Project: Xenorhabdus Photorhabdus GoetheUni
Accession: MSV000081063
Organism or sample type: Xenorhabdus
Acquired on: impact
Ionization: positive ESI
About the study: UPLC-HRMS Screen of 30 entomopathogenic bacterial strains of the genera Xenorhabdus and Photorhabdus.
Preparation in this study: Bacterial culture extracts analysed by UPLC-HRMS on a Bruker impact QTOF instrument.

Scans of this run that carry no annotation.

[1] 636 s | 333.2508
97.0999 3
105.0675 3
117.0686 3
119.0843 1
131.0838 5
220.1682 1
274.2527 100
275.2557 23
276.2598 2
292.2642 2
316.2630 61
317.2667 16
318.2672 2
326.2402 1
330.3344 1

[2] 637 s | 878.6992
107.9651 2
114.0895 2
142.0833 1
143.0885 1
175.0361 2
185.1665 3
186.1719 2
196.1332 13
197.1362 1
213.1581 15
226.9538 2
227.1767 4
255.1688 1
281.9925 1
313.2267 1
320.2571 1
326.2436 100
327.2460 15
328.2461 3
340.2542 1
356.2539 1
371.1573 1
439.3266 52
440.3298 15
440.3709 1
441.3369 2
544.7023 1
552.4106 20
553.4152 10
559.4256 1
665.4959 8
666.4949 4

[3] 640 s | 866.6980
142.0844 3
151.0835 2
185.1639 3
196.1328 10
197.1369 3
210.1474 1
213.1598 8
227.1759 3
255.1691 1
312.2268 2
313.2328 1
320.2500 1
326.2431 100
327.2473 17
328.2518 3
352.2556 2
366.2638 1
402.2574 3
403.2610 3
439.3272 50
440.3307 17
441.3343 4
465.3439 2
502.1790 1
503.1883 2
509.7892 2
544.1610 2
552.4092 22
553.4166 7
554.4146 1
655.1432 1
665.4948 9
666.4997 4
669.9857 1
781.5334 2
782.5195 1

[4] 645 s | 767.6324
107.9654 1
114.0909 1
142.0853 3
185.1640 5
186.1669 1
196.1323 7
197.1366 1
213.1593 12
214.1631 1
227.1743 2
320.2577 1
326.2434 100
327.2460 17
328.2511 2
402.2588 2
414.2574 2
439.3278 40
440.3320 12
441.3337 1
552.4111 15
553.4129 4
554.4167 1

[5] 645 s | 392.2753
96.0523 7
98.0931 12
107.9642 8
109.0993 11
111.1152 5
113.1282 6
114.0899 10
122.0566 5
124.0022 5
129.1003 16
130.0634 8
149.0427 19
150.1264 7
151.0835 8
171.0323 6
196.1330 6
207.0324 37
208.0350 12
209.0291 15
223.0632 23
225.0458 9
225.0617 8
226.0446 8
276.7103 8
277.2279 34
278.2095 6
278.2332 10
281.0475 22
299.0620 17
301.1948 5
320.2570 11
326.2458 6
352.1990 20
364.9480 9
375.3018 13
392.2770 100

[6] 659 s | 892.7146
100.1112 1
114.0905 2
142.0854 2
185.1658 4
196.1333 10
197.1351 2
213.1595 12
214.1630 3
227.1749 2
326.2437 100
327.2462 20
328.2495 2
340.2602 3
439.3277 53
440.3301 14
441.3293 3
453.3448 2
467.3547 1
552.4117 23
553.4149 8
554.4149 1
665.4951 8
666.4987 4
667.5001 2

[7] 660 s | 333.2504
97.0919 26
107.0832 47
111.1181 38
129.9866 50
133.8362 23
150.0626 28
159.0784 31
162.9995 38
175.0925 25
179.0802 37
181.0028 34
189.0222 25
189.9992 25
193.0992 25
196.1287 29
196.8891 25
202.1087 37
212.2384 24
213.2422 25
213.8768 23
220.1664 85
226.2534 29
235.1054 31
247.8625 25
254.8714 27
262.0368 28
267.8994 24
269.2005 48
276.7104 55
289.9056 28
296.3368 25
317.2650 24
322.1344 25
326.2444 100
331.1891 23
331.3112 40

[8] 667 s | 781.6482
114.0903 2
142.0849 3
185.1646 6
196.1337 14
197.1360 2
213.1596 13
214.1628 1
227.1749 2
326.2434 100
327.2464 17
328.2503 2
340.2616 1
394.2924 1
416.2756 2
439.3273 47
440.3309 12
441.3322 2
552.4110 17
553.4155 6

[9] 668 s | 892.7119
142.0844 3
185.1636 1
196.1329 10
197.1357 2
213.1587 13
227.1755 2
255.1699 2
326.2432 100
327.2465 17
328.2525 2
340.2606 5
341.2638 1
416.2735 1
439.3279 49
440.3315 15
441.3322 2
453.3421 2
455.3224 1
467.3578 1
552.4124 26
553.4139 7
554.4170 1
665.4974 6
666.4968 2

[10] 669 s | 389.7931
97.0961 12
107.9656 33
109.1003 22
110.1044 13
114.0897 27
129.0990 37
130.0625 13
149.0216 24
150.1284 27
151.0174 16
163.0763 18
164.1269 11
178.0750 13
181.1010 12
185.1643 13
186.1700 11
196.1328 45
212.2355 25
213.1609 32
220.1664 34
225.1598 11
230.2468 16
253.0403 11
267.1809 12
276.7092 30
281.2084 100
294.7780 12
312.8475 12
326.2444 93
326.2743 12
327.2456 32
343.3268 23
352.1904 15
365.2590 11
380.2723 15
387.2683 14

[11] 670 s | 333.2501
96.0856 6
107.9657 12
108.0886 8
114.0898 37
118.0632 19
122.0926 8
129.1001 8
129.9860 9
130.0650 10
135.1147 9
142.0850 10
150.1285 12
158.0590 17
159.1011 7
176.0704 100
177.0732 6
184.8878 7
190.0332 8
196.1339 6
199.2247 7
200.8551 7
213.1569 10
220.1665 31
221.0922 6
240.2689 48
251.2407 7
259.0163 6
267.1072 7
276.7118 29
292.2605 21
293.2559 7
296.3242 7
326.2440 37
326.6920 7
327.9433 10
329.3162 8

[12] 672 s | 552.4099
100.0743 30
107.9664 64
109.1019 18
114.0896 33
129.1001 100
142.0848 20
144.0428 22
158.0878 19
174.0552 22
175.0376 18
175.9535 28
176.0669 23
196.1318 21
216.2031 22
238.1533 20
240.1389 62
276.2279 18
294.2766 37
303.0957 44
304.1048 24
312.2898 21
313.2868 22
313.7404 23
326.2121 22
326.2417 33
333.2631 20
334.2741 45
351.7291 18
397.2311 22
406.2232 20
439.3200 28
458.1767 26
542.0189 22
544.8423 19
549.3690 19
552.4116 27
